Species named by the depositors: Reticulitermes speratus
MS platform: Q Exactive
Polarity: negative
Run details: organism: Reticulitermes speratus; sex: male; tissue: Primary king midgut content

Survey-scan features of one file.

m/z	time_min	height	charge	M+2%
348.843	19.19	1.3e4	-	-
452.374	19.25	2.9e4	-	-
369.301	19.28	2.7e4	-	-
321.905	19.28	2.1e4	-	-
434.164	19.28	1.7e4	-	-
430.885	19.28	1.7e4	-	-
384.884	19.28	1.3e4	-	-
280.908	19.31	1.9e4	-	-
338.887	19.31	1.5e4	-	-
379.137	19.31	1.3e4	-	-
416.881	19.36	1.6e4	-	-
488.879	19.36	1.5e4	-	-
402.938	19.36	1.3e4	-	-
543.836	19.36	1.3e4	-	-
533.806	19.39	1.8e4	-	-
378.907	19.39	1.6e4	-	-
511.818	19.39	1.4e4	-	-
351.868	19.41	1.3e4	-	-
340.907	19.44	1.7e4	-	-
562.814	19.44	1.3e4	-	-
328.884	19.46	1.5e4	-	-
488.808	19.48	2.8e4	-	-
585.364	19.48	2.5e4	-	-
698.911	19.48	1.6e4	-	-
340.857	19.48	1.6e4	-	-
446.834	19.48	1.3e4	-	-
539.823	19.52	2.1e4	-	-
367.246	19.52	2.1e4	-	-
323.028	19.52	1.5e4	-	-
374.846	19.52	1.3e4	-	-
490.809	19.52	1.3e4	-	-
406.847	19.55	1.5e4	-	-
457.119	19.55	1.5e4	-	-
487.810	19.55	1.3e4	-	-
424.911	19.58	1.5e4	-	-
572.789	19.58	1.5e4	-	-
429.876	19.65	1.4e4	-	-
342.896	19.65	1.3e4	-	-
376.891	19.69	1.8e4	-	-
241.946	19.69	1.6e4	-	-
566.772	19.69	1.4e4	-	-
244.985	19.71	1.3e4	-	-
323.910	19.71	1.3e4	-	-
232.944	19.71	1.3e4	-	-
259.934	19.74	1.4e4	-	-
298.247	19.74	1.3e4	-	-
421.841	19.76	1.9e4	-	-
336.859	19.78	3.8e4	-	-
485.348	19.78	2.7e4	-	-
490.808	19.78	1.6e4	-	-
494.825	19.78	1.6e4	-	-
334.865	19.78	1.5e4	-	-
511.818	19.78	1.4e4	-	-
264.883	19.81	2.3e4	-	-
384.884	19.81	1.8e4	-	-
343.045	19.81	1.6e4	-	-
408.894	19.81	1.5e4	-	-
446.833	19.81	1.5e4	-	-
342.825	19.81	1.4e4	-	-
466.816	19.81	1.3e4	-	-
507.800	19.84	1.9e4	-	-
585.820	19.84	1.8e4	-	-
550.798	19.87	2.1e4	-	-
425.863	19.87	1.3e4	-	-
380.900	19.90	1.8e4	-	-
316.875	19.90	1.6e4	-	-
336.880	19.90	1.3e4	-	-
469.866	19.93	1.7e4	-	-
440.792	19.93	1.5e4	-	-
311.852	19.93	1.4e4	-	-
340.916	19.93	1.4e4	-	-
435.894	19.93	1.3e4	-	-
547.154	19.96	1.9e4	-	-
411.881	19.96	1.5e4	-	-
268.972	19.96	1.4e4	-	-
257.959	19.98	2.1e4	-	-
361.971	19.98	1.3e4	-	-
521.810	20.01	1.6e4	-	-
277.877	20.01	1.4e4	-	-
371.850	20.01	1.4e4	-	-
317.880	20.04	2.0e4	-	-
333.895	20.04	1.9e4	-	-
294.954	20.04	1.4e4	-	-
480.170	20.04	1.4e4	-	-
337.952	20.06	1.5e4	-	-
572.790	20.09	1.7e4	-	-
306.919	20.09	1.6e4	-	-
523.849	20.12	2.2e4	-	-
342.007	20.12	1.5e4	-	-
240.903	20.12	1.4e4	-	-
485.348	20.14	3.3e4	-	-
434.872	20.17	1.7e4	-	-
475.811	20.17	1.6e4	-	-
422.304	20.20	1.8e4	-	-
502.858	20.20	1.4e4	-	-
386.327	20.23	2.1e4	-	-
401.882	20.23	1.6e4	-	-
400.909	20.23	1.6e4	-	-
505.834	20.23	1.3e4	-	-
458.861	20.25	2.1e4	-	-
496.157	20.25	1.7e4	-	-
366.887	20.25	1.3e4	-	-
485.840	20.27	1.6e4	-	-
608.810	20.30	1.9e4	-	-
464.314	20.33	1.6e4	-	-
308.907	20.33	1.4e4	-	-
472.905	20.33	1.4e4	-	-
698.911	20.33	1.3e4	-	-
322.988	20.33	1.3e4	-	-
325.862	20.37	1.8e4	-	-
576.862	20.37	1.4e4	-	-
487.811	20.40	1.5e4	-	-
422.945	20.40	1.4e4	-	-
592.836	20.43	1.6e4	-	-
400.836	20.46	1.5e4	-	-
430.885	20.46	1.5e4	-	-
385.895	20.46	1.4e4	-	-
437.847	20.49	2.7e4	-	-
447.923	20.49	1.8e4	-	-
428.838	20.52	1.6e4	-	-
490.808	20.52	1.4e4	-	-
453.883	20.52	1.4e4	-	-
375.877	20.54	3.1e4	-	-
257.913	20.54	1.4e4	-	-
468.896	20.54	1.3e4	-	-
518.832	20.57	1.6e4	-	-
459.805	20.57	1.5e4	-	-
420.892	20.59	1.8e4	-	-
657.256	20.59	1.6e4	-	-
540.822	20.62	3.1e4	-	-
426.838	20.62	2.3e4	-	-
521.774	20.62	2.2e4	-	-
450.845	20.62	1.9e4	-	-
328.885	20.62	1.8e4	-	-
385.834	20.62	1.5e4	-	-
348.844	20.62	1.5e4	-	-
404.918	20.65	1.6e4	-	-
241.882	20.65	1.4e4	-	-
271.971	20.65	1.4e4	-	-
572.790	20.68	1.7e4	-	-
343.124	20.71	1.6e4	-	-
489.828	20.74	1.9e4	-	-
384.054	20.74	1.6e4	-	-
457.119	20.78	1.7e4	-	-
542.822	20.78	1.7e4	-	-
378.907	20.81	1.7e4	-	-
344.979	20.81	1.7e4	-	-
405.864	20.81	1.3e4	-	-
524.849	20.89	3.4e4	-	-
535.806	20.94	1.4e4	-	-
585.819	20.94	1.4e4	-	-
424.868	20.97	1.6e4	-	-
301.934	20.97	1.6e4	-	-
601.794	20.97	1.4e4	-	-
367.246	21.00	3.0e4	-	-
442.882	21.00	1.8e4	-	-
518.832	21.00	1.6e4	-	-
608.810	21.00	1.5e4	-	-
306.919	21.00	1.4e4	-	-
526.847	21.00	1.3e4	-	-
409.956	21.03	1.6e4	-	-
264.030	21.03	1.4e4	-	-
353.856	21.03	1.3e4	-	-
400.857	21.09	1.9e4	-	-
484.870	21.09	1.5e4	-	-
494.825	21.09	1.3e4	-	-
443.865	21.09	1.3e4	-	-
418.845	21.09	1.3e4	-	-
406.847	21.12	1.6e4	-	-
244.985	21.12	1.3e4	-	-
342.117	21.15	2.1e4	-	-
304.958	21.15	1.5e4	-	-
348.859	21.17	3.4e4	-	-
336.859	21.17	2.8e4	-	-
311.852	21.17	1.5e4	-	-
521.774	21.17	1.5e4	-	-
404.848	21.17	1.4e4	-	-
315.050	21.17	1.3e4	-	-
430.885	21.20	1.9e4	-	-
445.832	21.20	1.9e4	-	-
585.820	21.20	1.8e4	-	-
408.894	21.20	1.4e4	-	-
588.765	21.20	1.4e4	-	-
383.316	21.22	1.9e4	-	-
488.878	21.22	1.7e4	-	-
323.910	21.25	1.3e4	-	-
379.866	21.25	1.3e4	-	-
300.902	21.27	1.6e4	-	-
257.993	21.27	1.5e4	-	-
435.894	21.27	1.5e4	-	-
233.993	21.30	1.7e4	-	-
450.844	21.30	1.5e4	-	-
354.061	21.30	1.4e4	-	-
384.863	21.30	1.4e4	-	-
307.937	21.36	1.6e4	-	-
698.910	21.36	1.5e4	-	-
323.028	21.36	1.4e4	-	-
517.171	21.40	2.4e4	-	-
355.158	21.43	2.7e4	-	-
510.153	21.43	2.4e4	-	-
